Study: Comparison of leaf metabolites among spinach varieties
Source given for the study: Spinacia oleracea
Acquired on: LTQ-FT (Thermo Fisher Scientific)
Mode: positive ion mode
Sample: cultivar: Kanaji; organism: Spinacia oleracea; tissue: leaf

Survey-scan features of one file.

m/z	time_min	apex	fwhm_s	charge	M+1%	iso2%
1007.380	19.01	1.3e4	9	-	-	-
810.399	19.01	1.1e4	23	-	-	-
536.197	19.05	3.2e4	13	-	-	-
1026.052	19.05	1.6e4	13	-	-	-
610.211	19.05	8.7e3	49	-	-	-
1025.719	19.08	3.6e4	13	-	-	-
376.042	19.08	1.9e4	9	-	-	-
266.232	19.12	4.6e4	22	-	-	-
236.184	19.18	3.7e4	14	-	-	-
989.039	19.23	4.4e4	9	-	-	-
983.060	19.23	3.9e4	12	3	92	-
539.622	19.26	4.7e4	10	-	-	-
359.746	19.26	3.5e4	8	-	-	-
394.326	19.26	2.8e4	14	-	-	-
811.919	19.26	1.9e4	72	-	-	-
394.319	19.26	1.8e4	23	-	-	-
1495.698	19.29	4.0e4	14	-	-	-
269.810	19.29	3.3e4	10	-	-	-
1000.941	19.32	4.2e4	8	-	-	-
142.097	19.32	3.1e4	30	-	-	-
378.027	19.32	1.3e4	53	-	-	-
357.118	19.39	2.5e4	9	-	-	-
195.065	19.43	2.9e4	9	-	-	-
965.390	19.43	2.2e4	7	-	-	-
266.232	19.52	3.9e4	14	-	-	-
376.030	19.52	1.5e4	87	-	-	-
810.379	19.52	1.3e4	36	-	-	-
540.946	19.55	2.6e4	116	-	-	-
224.185	19.55	1.7e4	23	-	-	-
188.019	19.55	8.5e3	23	-	-	-
947.341	19.59	3.4e4	6	-	-	-
1005.991	19.59	1.9e4	6	-	-	-
446.165	19.62	1.6e4	9	-	-	-
609.299	19.62	7.1e3	21	-	-	-
266.232	19.66	4.2e4	9	-	-	-
378.031	19.66	1.7e4	23	-	-	-
324.207	19.71	8.9e3	29	-	-	-
1118.722	19.74	2.6e4	65	-	-	-
982.700	19.74	1.8e4	18	-	-	-
142.098	19.78	1.9e4	13	-	-	-
541.281	19.78	9.2e3	20	-	-	-
811.384	19.78	6.8e3	34	-	-	-
538.285	19.81	3.6e4	13	-	-	-
377.041	19.81	3.0e4	10	-	-	-
1102.699	19.81	1.5e4	75	-	-	-
394.334	19.81	1.3e4	11	-	-	-
896.131	19.84	1.9e4	9	-	-	-
379.038	19.96	2.9e4	35	-	-	-
198.185	19.96	1.5e4	75	-	-	-
589.192	20.00	2.8e4	8	-	-	-
294.264	20.00	1.1e4	48	-	-	-
1111.314	20.00	9.3e3	15	-	-	-
142.097	20.04	3.3e4	19	-	-	-
441.603	20.04	3.2e4	15	2	59	-
401.595	20.04	2.9e4	8	-	-	-
820.252	20.04	2.4e4	8	-	-	-
224.186	20.04	1.8e4	44	-	-	-
413.100	20.04	1.7e4	13	-	-	-
266.232	20.07	4.5e4	28	-	-	-
431.191	20.07	3.2e4	13	-	-	-
402.109	20.07	2.8e4	8	-	-	-
249.206	20.07	2.3e4	36	-	-	-
754.255	20.10	1.8e4	9	-	-	-
610.211	20.10	1.1e4	102	-	-	-
394.316	20.15	1.5e4	15	-	-	-
143.118	20.18	7.3e3	49	-	-	-
811.919	20.22	1.9e4	79	-	-	-
810.399	20.25	1.8e4	31	-	-	-
269.138	20.25	1.4e4	13	-	-	-
236.184	20.29	2.8e4	18	-	-	-
591.171	20.29	1.5e4	18	-	-	-
810.451	20.29	5.1e3	20	-	-	-
656.218	20.32	3.8e4	27	-	-	-
379.038	20.32	2.8e4	23	-	-	-
670.291	20.38	3.8e4	10	-	-	-
536.270	20.38	2.1e4	16	-	-	-
786.281	20.41	4.6e4	8	-	-	-
445.134	20.41	3.4e4	12	-	-	-
425.092	20.41	3.0e4	14	-	-	-
833.236	20.41	1.3e4	18	-	-	-
484.184	20.45	3.3e4	14	-	-	-
378.030	20.45	1.4e4	24	-	-	-
377.041	20.55	3.8e4	56	-	-	-
379.038	20.55	2.7e4	9	-	-	-
236.183	20.60	2.6e4	9	-	-	-
803.277	20.60	9.1e3	19	-	-	-
885.398	20.64	4.6e4	9	-	-	-
769.276	20.64	1.7e4	9	-	-	-
266.232	20.67	4.2e4	34	-	-	-
379.038	20.67	2.4e4	34	-	-	-
593.244	20.67	1.4e4	11	-	-	-
470.357	20.67	7.8e3	58	-	-	-
143.118	20.71	7.6e3	27	-	-	-
324.207	20.71	7.5e3	21	-	-	-
609.299	20.71	7.2e3	70	-	-	-
973.926	20.74	4.5e4	9	-	-	-
236.184	20.74	2.9e4	46	-	-	-
1009.282	20.78	4.0e4	9	-	-	-
224.186	20.78	1.4e4	21	-	-	-
838.313	20.78	1.0e4	16	-	-	-
380.036	20.78	6.4e3	22	-	-	-
235.182	20.83	1.3e4	14	-	-	-
198.185	20.83	1.1e4	20	-	-	-
656.218	20.86	4.1e4	12	-	-	-
509.092	20.86	2.5e4	12	-	-	-
666.260	20.90	3.2e4	22	1	30	-
376.042	20.90	1.7e4	12	-	-	-
966.208	20.90	1.2e4	8	-	-	-
501.160	20.97	3.8e4	9	-	-	-
224.185	20.97	1.5e4	14	-	-	-
810.379	20.97	1.5e4	92	-	-	-
668.275	21.01	4.5e4	9	-	-	-
218.102	21.01	1.9e4	16	-	-	-
249.206	21.01	1.7e4	16	-	-	-
324.207	21.01	7.2e3	27	-	-	-
378.041	21.06	1.4e4	20	-	-	-
394.325	21.06	9.7e3	16	-	-	-
541.281	21.06	9.5e3	19	-	-	-
649.233	21.09	3.5e4	11	-	-	-
142.097	21.09	2.5e4	39	-	-	-
810.934	21.09	8.2e3	31	-	-	-
378.026	21.13	1.3e4	77	-	-	-
143.118	21.13	9.5e3	37	-	-	-
511.326	21.16	4.6e4	8	-	-	-
266.232	21.16	4.3e4	57	1	18	-
142.098	21.16	1.8e4	15	-	-	-
1110.574	21.20	1.8e4	13	-	-	-
965.281	21.23	3.3e4	13	-	-	-
1359.393	21.35	4.2e4	7	-	-	-
983.941	21.35	3.8e4	9	-	-	-
207.159	21.35	1.1e4	10	-	-	-
983.690	21.38	4.0e4	7	2	89	-
236.184	21.38	3.7e4	37	-	-	-
375.582	21.38	2.6e4	11	2	64	-
969.956	21.38	2.5e4	14	-	-	-
969.728	21.38	1.5e4	12	-	-	-
968.903	21.40	2.3e4	12	-	-	-
142.097	21.43	3.1e4	14	-	-	-
1036.332	21.43	1.5e4	8	-	-	-
394.321	21.43	1.2e4	26	-	-	-
1029.266	21.46	3.7e4	8	-	-	-
610.270	21.46	3.2e4	10	-	-	-
249.206	21.51	2.0e4	31	-	-	-
142.097	21.54	3.0e4	6	-	-	-
926.867	21.61	3.1e4	8	-	-	-
224.186	21.61	1.8e4	35	-	-	-
380.025	21.64	7.8e3	34	-	-	-
198.185	21.67	1.3e4	41	-	-	-
519.207	21.70	4.1e4	8	-	-	-
504.332	21.70	3.0e4	8	-	-	-
321.675	21.70	2.5e4	8	-	-	-
1495.711	21.70	2.0e4	55	-	-	-
482.326	21.70	1.9e4	8	-	-	-
1090.593	21.70	1.3e4	8	-	-	-
445.284	21.75	1.8e4	14	-	-	-
810.433	21.77	1.1e4	152	-	-	-
950.290	21.81	2.9e4	14	-	-	-
492.244	21.81	1.6e4	8	-	-	-
610.211	21.81	9.9e3	47	-	-	-
514.621	21.84	3.8e4	8	-	-	-
461.289	21.84	1.2e4	8	-	-	-
970.175	21.84	1.1e4	20	-	-	-
649.234	21.91	1.9e4	10	-	-	-
198.185	21.91	1.4e4	75	-	-	-
235.183	21.91	1.3e4	14	-	-	-
1069.340	21.97	2.2e4	7	-	-	-
376.042	21.97	2.0e4	14	-	-	-
609.264	21.97	1.5e4	47	-	-	-
143.117	21.97	6.2e3	19	-	-	-
509.112	22.00	3.7e4	9	-	-	-
612.208	22.00	1.7e4	17	-	-	-
541.281	22.00	1.3e4	19	-	-	-
489.628	22.04	3.1e4	9	-	-	-
489.637	22.04	2.8e4	9	-	-	-
224.185	22.04	1.9e4	26	-	-	-
239.212	22.04	1.0e4	21	-	-	-
280.248	22.08	5.2e3	14	-	-	-
266.232	22.11	4.4e4	41	-	-	-
377.041	22.11	4.1e4	89	-	-	-
394.339	22.11	1.1e4	24	-	-	-
611.233	22.14	1.3e4	11	-	-	-
520.275	22.19	3.6e4	8	-	-	-
491.300	22.19	1.4e4	24	-	-	-
378.030	22.22	1.6e4	44	-	-	-
509.311	22.22	9.5e3	11	-	-	-
609.217	22.28	4.5e4	11	1	27	-
626.244	22.28	2.6e4	11	-	-	-
441.591	22.28	1.0e4	17	-	-	-
615.214	22.32	3.3e4	8	-	-	-
236.184	22.32	2.9e4	18	-	-	-
401.592	22.32	1.2e4	9	-	-	-
490.228	22.35	3.3e4	11	-	-	-
455.191	22.35	2.9e4	8	-	-	-
252.083	22.35	9.8e3	11	-	-	-
469.353	22.43	2.0e4	26	-	-	-
376.042	22.43	1.8e4	43	-	-	-
425.092	22.46	2.2e4	8	-	-	-
541.281	22.46	1.2e4	13	-	-	-
650.265	22.50	3.9e4	10	-	-	-
633.238	22.53	2.6e4	14	-	-	-
